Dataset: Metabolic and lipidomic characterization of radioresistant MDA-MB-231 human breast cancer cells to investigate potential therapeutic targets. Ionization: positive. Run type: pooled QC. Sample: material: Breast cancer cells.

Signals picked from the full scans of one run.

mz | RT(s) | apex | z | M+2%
593.6 | 77 | 2.1e4 | - | -
1008.6 | 77 | 1.6e4 | - | -
504.6 | 77 | 1.4e4 | - | -
599.0 | 77 | 1.4e4 | - | -
783.0 | 77 | 1.4e4 | - | -
831.2 | 77 | 1.4e4 | - | -
628.1 | 77 | 1.3e4 | - | -
692.7 | 77 | 1.3e4 | - | -
1040.0 | 77 | 1.2e4 | - | -
836.1 | 77 | 1.2e4 | - | -
509.1 | 77 | 1.2e4 | - | -
662.2 | 77 | 1.1e4 | - | -
983.0 | 77 | 1.5e4 | - | -
630.9 | 77 | 1.2e4 | - | -
721.5 | 77 | 1.9e4 | - | -
623.2 | 77 | 1.5e4 | - | -
762.9 | 77 | 1.5e4 | - | -
1028.1 | 77 | 1.4e4 | - | -
812.5 | 77 | 1.2e4 | - | -
746.1 | 77 | 1.1e4 | - | -
618.0 | 77 | 1.1e4 | - | -
624.0 | 77 | 1.8e4 | - | -
734.1 | 77 | 1.5e4 | - | -
704.2 | 77 | 1.4e4 | - | -
1043.0 | 77 | 1.4e4 | - | -
813.7 | 77 | 1.2e4 | - | -
615.6 | 77 | 1.2e4 | - | -
705.4 | 77 | 1.1e4 | - | -
768.5 | 78 | 2.4e4 | 1 | -
1036.1 | 78 | 2.3e4 | - | -
816.3 | 78 | 2.1e4 | - | -
627.0 | 78 | 2.0e4 | - | -
706.7 | 78 | 1.8e4 | - | -
579.3 | 78 | 1.8e4 | - | -
832.6 | 78 | 1.7e4 | - | -
744.5 | 78 | 1.7e4 | - | -
826.1 | 78 | 1.6e4 | - | -
767.3 | 78 | 1.5e4 | - | -
811.1 | 78 | 1.4e4 | - | -
639.1 | 78 | 1.4e4 | - | -
